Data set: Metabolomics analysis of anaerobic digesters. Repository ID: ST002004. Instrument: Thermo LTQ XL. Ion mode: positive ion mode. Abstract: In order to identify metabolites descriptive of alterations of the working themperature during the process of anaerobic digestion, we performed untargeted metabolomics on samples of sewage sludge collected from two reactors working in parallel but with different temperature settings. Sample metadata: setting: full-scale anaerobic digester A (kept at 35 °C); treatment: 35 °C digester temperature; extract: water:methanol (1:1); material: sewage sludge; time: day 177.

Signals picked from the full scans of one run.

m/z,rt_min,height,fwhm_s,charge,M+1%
200.012,15.09,1.4e4,21,-,-
208.558,15.09,1.2e4,10,-,-
365.477,15.09,8.7e3,6,-,-
82.026,15.09,8.3e3,5,-,-
158.012,15.11,4.1e5,14,1,3
204.015,15.11,6.9e4,95,-,-
201.020,15.11,1.6e4,11,-,-
168.122,15.11,9.2e3,7,-,-
104.992,15.12,1.9e4,10,-,-
364.091,15.12,1.3e4,72,-,-
124.086,15.12,8.2e3,8,-,-
98.975,15.14,7.6e4,24,-,-
200.042,15.14,1.8e4,6,-,-
330.897,15.14,1.5e4,75,-,-
524.305,15.14,1.1e4,27,-,-
288.117,15.15,1.0e4,15,-,-
131.117,15.15,7.3e3,4,-,-
165.109,15.17,2.0e5,6,-,-
164.106,15.17,7.9e4,13,-,-
200.018,15.17,6.2e4,16,-,-
268.099,15.17,1.3e4,6,-,-
302.305,15.17,9.1e3,10,-,-
218.974,15.17,8.9e3,9,-,-
200.945,15.18,8.6e3,19,-,-
162.989,15.20,9.2e3,12,-,-
198.950,15.21,2.6e4,70,-,-
197.960,15.21,1.1e4,11,-,-
411.321,15.21,1.0e4,10,-,-
155.154,15.23,9.3e3,11,-,-
378.010,15.23,7.3e3,8,-,-
256.948,15.24,1.9e4,4,-,-
200.042,15.24,1.6e4,10,-,-
114.091,15.24,1.4e4,26,-,-
286.120,15.24,1.2e4,9,-,-
86.517,15.24,7.7e3,4,-,-
452.918,15.26,1.3e4,19,-,-
199.001,15.26,1.0e4,17,-,-
330.336,15.26,9.9e3,10,-,-
82.026,15.26,8.0e3,5,-,-
165.109,15.27,2.3e5,10,-,-
200.027,15.27,5.7e4,22,-,-
219.012,15.27,1.0e4,8,-,-
286.106,15.27,9.0e3,6,-,-
200.027,15.29,5.1e4,43,-,-
241.528,15.29,1.8e4,17,-,-
572.942,15.29,1.8e4,7,-,-
496.956,15.29,1.2e4,12,-,-
159.999,15.30,2.0e4,37,-,-
146.094,15.30,1.8e4,5,-,-
104.107,15.30,1.6e4,33,-,-
228.493,15.30,1.3e4,15,-,-
234.908,15.30,7.3e3,8,-,-
256.973,15.32,1.3e5,99,1,7
320.978,15.32,1.4e4,49,-,-
415.957,15.32,9.8e3,12,-,-
200.031,15.33,2.4e4,11,-,-
124.094,15.33,1.9e4,21,-,-
153.090,15.33,1.4e4,12,-,-
204.141,15.33,1.3e4,23,-,-
455.348,15.33,1.1e4,27,-,-
306.264,15.33,1.1e4,16,-,-
370.295,15.33,1.1e4,25,-,-
199.180,15.33,8.4e3,9,-,-
200.042,15.35,3.0e4,7,-,-
200.033,15.35,1.6e4,12,-,-
239.106,15.35,1.5e4,7,-,-
436.944,15.35,1.4e4,32,-,-
590.425,15.35,1.4e4,17,-,-
177.007,15.35,1.4e4,31,-,-
260.957,15.35,9.2e3,9,-,-
193.143,15.35,9.0e3,20,-,-
146.099,15.36,1.2e4,20,-,-
163.968,15.36,1.1e4,4,-,-
164.106,15.37,6.2e4,18,-,-
77.071,15.37,3.0e4,32,-,-
59.059,15.37,3.0e4,5,-,-
256.950,15.37,2.5e4,17,-,-
200.010,15.37,1.3e4,6,-,-
199.941,15.37,1.1e4,69,-,-
101.071,15.39,6.1e4,104,-,-
117.113,15.39,2.2e4,12,-,-
166.114,15.39,1.0e4,12,-,-
296.927,15.39,9.5e3,11,-,-
277.105,15.39,7.7e3,10,-,-
546.399,15.40,2.1e4,17,-,-
105.042,15.40,1.8e4,35,-,-
325.073,15.40,1.6e4,22,-,-
81.520,15.42,2.3e4,12,-,-
268.097,15.42,2.3e4,28,-,-
112.895,15.42,2.0e4,16,-,-
326.067,15.42,1.4e4,70,-,-
165.115,15.42,1.2e4,25,-,-
411.322,15.42,1.2e4,16,-,-
452.918,15.42,1.0e4,18,-,-
294.920,15.43,9.4e3,23,-,-
157.998,15.43,8.9e3,33,-,-
197.956,15.45,2.2e4,13,-,-
218.974,15.45,1.1e4,20,-,-
243.287,15.45,1.1e4,19,-,-
279.159,15.46,2.5e4,55,-,-
139.989,15.46,2.1e4,7,-,-
200.031,15.46,1.7e4,4,-,-
172.907,15.46,1.0e4,9,-,-
219.022,15.46,9.5e3,7,-,-
503.376,15.46,9.1e3,4,-,-
164.140,15.46,8.7e3,7,-,-
158.985,15.48,4.0e4,7,-,-
286.120,15.48,2.7e4,6,-,-
60.045,15.48,2.5e4,5,-,-
196.954,15.48,2.0e4,9,-,-
90.526,15.48,2.0e4,10,-,-
98.965,15.48,1.1e4,14,-,-
158.001,15.48,9.9e3,47,-,-
219.013,15.48,8.8e3,10,-,-
165.109,15.49,2.1e5,12,-,-
572.942,15.49,1.4e4,19,-,-
480.280,15.49,1.2e4,19,-,-
234.908,15.49,1.1e4,18,-,-
256.946,15.51,2.1e4,17,-,-
221.022,15.51,9.1e3,6,-,-
81.988,15.52,6.2e4,60,-,-
200.042,15.52,1.9e4,6,-,-
158.012,15.54,3.4e5,11,-,-
98.975,15.54,4.4e4,6,-,-
256.954,15.54,8.9e3,8,-,-
124.087,15.54,8.8e3,7,-,-
274.274,15.55,1.3e4,24,-,-
200.034,15.55,1.2e4,18,-,-
200.029,15.57,2.3e4,30,-,-
590.425,15.58,1.3e4,26,-,-
228.493,15.58,1.1e4,11,-,-
165.965,15.58,7.8e3,15,-,-
69.045,15.58,7.7e3,10,-,-
143.994,15.60,1.1e4,7,-,-
102.033,15.60,1.0e4,11,-,-
114.892,15.60,9.5e3,10,-,-
199.982,15.60,9.1e3,9,-,-
98.975,15.61,4.5e4,7,-,-
139.990,15.61,1.3e4,24,-,-
185.021,15.61,1.3e4,18,-,-
166.116,15.61,7.9e3,9,-,-
255.989,15.63,3.4e4,10,-,-
158.985,15.63,2.5e4,8,-,-
117.113,15.63,2.5e4,38,-,-
159.999,15.63,1.6e4,15,-,-
232.929,15.63,1.0e4,7,-,-
206.992,15.63,8.4e3,16,-,-
567.328,15.64,3.7e4,34,-,-
146.093,15.64,2.2e4,14,-,-
114.091,15.64,1.9e4,10,-,-
356.472,15.64,1.2e4,13,-,-
217.105,15.64,1.1e4,14,-,-
77.071,15.66,2.3e4,22,-,-
301.984,15.66,1.1e4,55,-,-
159.015,15.66,1.0e4,28,-,-
164.080,15.67,1.4e4,35,-,-
160.000,15.70,1.1e4,12,-,-
358.368,15.70,8.5e3,20,-,-
325.073,15.71,1.5e4,16,-,-
146.980,15.71,1.4e4,69,-,-
320.978,15.71,1.3e4,42,-,-
200.064,15.73,8.8e3,24,-,-
90.526,15.74,1.5e4,7,-,-
112.896,15.74,1.4e4,16,-,-
370.295,15.74,1.1e4,16,-,-
199.982,15.74,8.0e3,6,-,-
200.018,15.76,3.5e4,20,-,-
146.095,15.76,1.1e4,8,-,-
165.109,15.77,1.8e5,21,-,-
523.302,15.77,3.9e4,102,-,-
150.094,15.77,1.2e4,26,-,-
81.520,15.77,1.1e4,7,-,-
194.601,15.77,1.1e4,28,-,-
146.099,15.77,9.9e3,14,-,-
167.110,15.77,9.4e3,11,-,-
655.381,15.77,9.1e3,6,-,-
158.986,15.79,2.0e4,20,-,-
201.019,15.79,1.0e4,20,-,-
139.988,15.79,9.1e3,25,-,-
59.073,15.79,9.1e3,31,-,-
256.939,15.80,1.5e4,6,-,-
243.287,15.80,1.2e4,19,-,-
199.001,15.80,1.1e4,17,-,-
130.058,15.80,9.4e3,17,-,-
279.039,15.80,9.1e3,10,-,-
294.920,15.82,1.3e4,6,-,-
228.001,15.82,9.3e3,4,-,-
330.336,15.82,8.0e3,13,-,-
124.087,15.82,8.0e3,9,-,-
256.953,15.83,2.0e4,11,-,-
268.097,15.83,1.9e4,4,-,-
325.072,15.83,1.7e4,8,-,-
105.042,15.83,1.6e4,28,-,-
162.989,15.83,1.1e4,14,-,-
158.993,15.83,1.0e4,16,-,-
207.159,15.83,7.7e3,15,-,-
88.075,15.85,8.6e4,76,-,-
256.948,15.85,1.3e4,23,-,-
480.280,15.85,1.1e4,18,-,-
218.974,15.85,8.6e3,9,-,-
177.007,15.86,1.3e4,42,-,-
296.927,15.88,8.2e3,9,-,-
98.975,15.89,3.9e4,11,-,-
124.095,15.89,1.8e4,4,-,-
232.929,15.89,1.3e4,20,-,-
200.019,15.91,4.0e4,9,-,-
117.113,15.91,1.6e4,6,-,-
139.990,15.91,1.5e4,17,-,-
286.121,15.91,1.2e4,10,-,-
286.106,15.91,9.0e3,5,-,-
256.939,15.92,1.1e4,22,-,-
512.930,15.94,1.1e4,15,-,-
158.012,15.95,2.6e5,5,-,-
391.284,15.95,1.3e4,44,-,-
391.225,15.95,9.1e3,10,-,-
303.068,15.95,8.3e3,13,-,-
163.132,15.95,7.4e3,19,-,-
200.042,15.97,1.7e4,28,-,-
241.529,15.97,1.4e4,7,-,-
165.050,15.97,8.7e3,13,-,-
257.977,15.98,1.0e4,22,-,-
242.284,16.00,6.1e4,337,-,-
183.061,16.00,1.3e4,23,-,-
65.019,16.00,1.3e4,4,-,-
143.994,16.00,1.3e4,7,-,-
222.026,16.00,9.4e3,8,-,-
217.104,16.00,7.9e3,10,-,-
136.940,16.01,2.4e5,51,-,-
98.975,16.01,3.3e4,8,-,-
356.939,16.01,1.2e4,11,-,-
81.520,16.01,9.6e3,12,-,-
365.157,16.03,8.3e3,7,-,-
158.012,16.04,2.3e5,68,-,-
90.526,16.06,1.5e4,9,-,-
155.154,16.06,1.4e4,29,-,-
411.321,16.06,9.5e3,30,-,-
168.123,16.06,7.4e3,15,-,-
435.250,16.07,2.4e4,32,-,-
114.892,16.07,1.1e4,14,-,-
325.069,16.07,1.0e4,12,-,-
233.078,16.07,8.5e3,6,-,-
479.276,16.09,4.0e4,22,1,22
200.028,16.09,2.4e4,16,-,-
568.331,16.09,1.1e4,19,-,-
158.001,16.09,9.8e3,21,-,-
321.131,16.09,8.2e3,12,-,-
98.965,16.09,8.2e3,9,-,-
117.113,16.10,1.5e4,7,-,-
146.094,16.11,1.4e4,8,-,-
65.019,16.11,1.2e4,8,-,-
330.897,16.11,8.6e3,7,-,-
287.116,16.13,7.1e4,51,1,13
150.094,16.13,1.2e4,11,-,-
59.047,16.13,1.1e4,95,-,-
206.992,16.13,9.8e3,16,-,-
572.942,16.13,8.8e3,9,-,-
107.055,16.13,7.9e3,11,-,-
112.895,16.14,3.6e4,6,-,-
268.097,16.14,1.8e4,14,-,-
370.295,16.14,1.4e4,6,-,-
199.180,16.14,1.1e4,7,-,-
72.879,16.14,1.0e4,73,-,-
256.954,16.14,8.4e3,6,-,-
88.075,16.16,7.9e4,99,-,-
200.019,16.16,3.3e4,15,-,-
98.975,16.16,2.9e4,5,-,-
153.090,16.16,1.8e4,6,-,-
303.068,16.16,1.5e4,7,-,-
200.032,16.16,1.3e4,17,-,-
146.099,16.16,1.1e4,36,-,-
243.287,16.16,9.6e3,21,-,-
406.203,16.16,8.1e3,10,-,-
197.960,16.16,8.0e3,14,-,-
109.076,16.16,7.7e3,6,-,-
165.109,16.17,1.6e5,9,1,7
60.045,16.17,1.9e4,6,-,-
114.091,16.17,1.6e4,18,-,-
81.520,16.17,1.5e4,11,-,-
208.991,16.17,1.0e4,19,-,-
74.096,16.19,1.0e5,68,-,-
59.059,16.19,2.9e4,4,-,-
611.355,16.19,1.8e4,22,1,55
301.984,16.20,8.9e3,12,-,-
162.989,16.20,7.7e3,4,-,-
171.149,16.22,6.0e4,337,-,-
124.087,16.22,1.0e4,20,-,-
551.355,16.22,7.7e3,6,-,-
242.087,16.25,1.0e4,42,-,-
590.424,16.25,9.4e3,18,-,-
177.007,16.26,1.0e4,7,-,-
268.103,16.26,9.9e3,16,-,-
185.021,16.26,9.7e3,11,-,-
261.047,16.26,8.6e3,12,-,-
98.975,16.28,3.6e4,6,-,-
232.929,16.28,1.6e4,9,-,-
104.992,16.28,1.5e4,12,-,-
164.079,16.28,1.1e4,10,-,-
112.896,16.29,2.0e4,13,-,-
90.525,16.29,1.2e4,22,-,-
218.974,16.29,8.8e3,15,-,-
158.996,16.31,4.2e5,13,-,-
120.966,16.31,8.2e4,103,-,-
146.094,16.32,1.7e4,27,-,-
199.180,16.32,1.2e4,7,-,-
200.009,16.32,8.8e3,6,-,-
547.401,16.32,7.8e3,16,-,-
302.305,16.34,1.1e4,12,-,-
96.921,16.34,1.1e4,20,-,-
168.122,16.34,9.1e3,7,-,-
130.159,16.35,7.6e4,218,-,-
101.071,16.35,5.9e4,32,-,-
256.951,16.35,2.0e4,26,-,-
325.073,16.35,1.7e4,33,-,-
114.091,16.35,1.7e4,98,-,-
200.041,16.35,1.5e4,11,-,-
104.107,16.35,1.4e4,61,-,-
330.897,16.35,1.1e4,9,-,-
59.053,16.35,9.4e3,18,-,-
296.927,16.35,7.8e3,12,-,-
59.066,16.35,7.4e3,13,-,-
74.096,16.37,1.2e5,28,-,-
261.130,16.37,7.9e3,12,-,-
164.106,16.38,4.5e4,4,-,-
391.284,16.38,1.0e4,13,-,-
143.994,16.38,9.9e3,24,-,-
122.964,16.38,7.3e3,9,-,-
200.019,16.40,4.3e4,4,-,-
79.988,16.40,2.4e4,4,-,-
124.095,16.40,1.9e4,10,-,-
268.099,16.40,1.7e4,5,-,-
286.119,16.41,2.3e4,4,-,-
193.143,16.41,9.6e3,56,-,-
83.060,16.41,8.9e3,20,-,-
194.599,16.41,7.5e3,18,-,-
118.086,16.43,4.1e4,102,-,-
117.113,16.43,2.5e4,34,-,-
344.167,16.43,1.5e4,10,-,-
204.141,16.43,9.0e3,5,-,-
256.939,16.43,8.4e3,9,-,-
105.042,16.44,1.2e4,12,-,-
200.031,16.44,1.1e4,11,-,-
109.076,16.44,9.9e3,17,-,-
259.060,16.46,1.0e4,27,-,-
165.109,16.49,1.1e5,5,-,-
164.140,16.49,1.2e4,20,-,-
164.080,16.49,8.4e3,13,-,-
139.991,16.50,1.0e4,16,-,-
270.885,16.51,8.0e3,13,-,-
165.109,16.53,1.5e5,19,1,8
98.975,16.53,3.4e4,12,-,-
146.980,16.53,2.0e4,18,-,-
104.107,16.53,1.5e4,20,-,-
274.274,16.53,1.2e4,52,-,-
191.022,16.53,1.2e4,8,-,-
257.967,16.53,9.8e3,14,-,-
87.091,16.54,1.1e5,44,-,-
232.928,16.56,9.3e3,10,-,-
150.094,16.57,1.2e4,18,-,-
330.897,16.57,1.1e4,24,-,-
243.288,16.57,9.1e3,5,-,-
436.944,16.57,7.4e3,7,-,-
83.060,16.59,1.1e4,10,-,-
72.879,16.59,9.6e3,66,-,-
218.974,16.59,8.0e3,11,-,-
164.101,16.59,8.0e3,5,-,-
286.107,16.60,1.2e4,6,-,-
267.171,16.60,1.1e4,20,-,-
200.009,16.60,9.6e3,16,-,-
120.966,16.62,6.5e4,69,-,-
59.061,16.62,4.1e4,7,-,-
326.067,16.62,1.5e4,20,-,-
256.948,16.62,1.2e4,16,-,-
98.000,16.62,9.5e3,12,-,-
114.892,16.62,9.3e3,13,-,-
261.047,16.62,8.8e3,11,-,-
157.998,16.62,8.0e3,14,-,-
77.071,16.63,2.5e4,35,-,-
164.104,16.63,1.8e4,16,-,-
568.331,16.63,1.1e4,38,-,-
286.120,16.63,1.1e4,12,-,-
64.016,16.63,9.1e3,6,-,-
204.141,16.63,8.2e3,6,-,-
464.306,16.63,8.1e3,9,-,-
136.940,16.65,1.6e5,88,-,-
164.107,16.65,6.5e4,8,-,-
200.019,16.65,3.5e4,10,-,-
158.986,16.65,2.6e4,6,-,-
200.042,16.65,1.8e4,12,-,-
146.094,16.65,1.5e4,4,-,-
480.280,16.65,1.2e4,31,-,-
197.960,16.65,1.1e4,25,-,-
194.598,16.65,9.2e3,38,-,-
81.520,16.65,8.7e3,11,-,-
163.132,16.66,1.3e4,11,-,-
139.991,16.66,1.0e4,12,-,-
199.001,16.68,9.7e3,6,-,-
391.224,16.68,8.3e3,7,-,-
222.005,16.69,2.9e4,73,-,-
218.033,16.71,3.7e5,43,-,-
165.050,16.71,9.2e3,10,-,-
